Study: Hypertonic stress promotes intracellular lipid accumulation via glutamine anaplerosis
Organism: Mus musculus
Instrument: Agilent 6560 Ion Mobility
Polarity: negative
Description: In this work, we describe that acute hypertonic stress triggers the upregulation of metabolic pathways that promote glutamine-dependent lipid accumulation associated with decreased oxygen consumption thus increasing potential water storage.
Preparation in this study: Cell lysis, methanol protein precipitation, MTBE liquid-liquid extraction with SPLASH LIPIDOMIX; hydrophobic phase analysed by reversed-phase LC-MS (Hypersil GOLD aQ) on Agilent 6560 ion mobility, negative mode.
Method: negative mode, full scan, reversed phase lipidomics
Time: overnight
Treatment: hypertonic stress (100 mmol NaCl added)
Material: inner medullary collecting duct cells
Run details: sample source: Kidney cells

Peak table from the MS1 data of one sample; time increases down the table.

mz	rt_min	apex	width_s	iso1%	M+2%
369.0056	5.92	9.8e3	57	-	-
229.1958	5.92	7.5e3	5	-	-
415.0140	5.93	9.9e3	107	-	-
299.0027	5.93	7.9e3	16	-	-
335.0050	5.97	9.2e3	54	-	-
409.0099	5.97	8.1e3	62	-	-
492.3094	5.97	7.7e3	11	-	-
618.3773	5.98	1.8e4	12	44	-
381.0090	5.98	8.8e3	35	-	-
357.0035	6.00	9.8e3	48	-	-
345.0118	6.00	8.4e3	8	-	-
295.0031	6.00	8.3e3	42	-	-
337.0005	6.02	8.5e3	10	-	-
274.9986	6.02	8.0e3	15	-	-
537.3187	6.03	1.1e4	17	-	-
276.9966	6.05	9.3e3	35	-	-
241.0067	6.05	9.3e3	36	-	-
453.3937	6.06	1.1e4	21	-	-
994.9359	6.06	1.1e4	24	-	-
352.1945	6.06	7.6e3	7	-	-
603.0295	6.06	7.6e3	85	-	-
589.0297	6.08	7.6e3	93	-	-
581.0248	6.08	7.6e3	104	-	-
299.2586	6.10	8.2e3	21	-	-
337.0082	6.11	8.7e3	37	-	-
285.0014	6.11	8.3e3	27	-	-
547.0275	6.13	9.0e3	11	-	-
431.0134	6.13	8.3e3	159	-	-
482.3157	6.15	7.6e3	6	-	-
577.0298	6.15	7.6e3	12	-	-
421.0117	6.16	9.2e3	40	-	-
447.0186	6.16	7.9e3	50	-	-
513.0208	6.16	7.7e3	132	-	-
539.0230	6.16	7.6e3	82	-	-
274.9981	6.18	8.3e3	9	-	-
393.0101	6.18	7.8e3	123	-	-
391.0058	6.20	1.0e4	91	-	-
305.0068	6.20	8.0e3	8	-	-
637.0331	6.20	7.6e3	76	-	-
327.0035	6.20	7.6e3	52	-	-
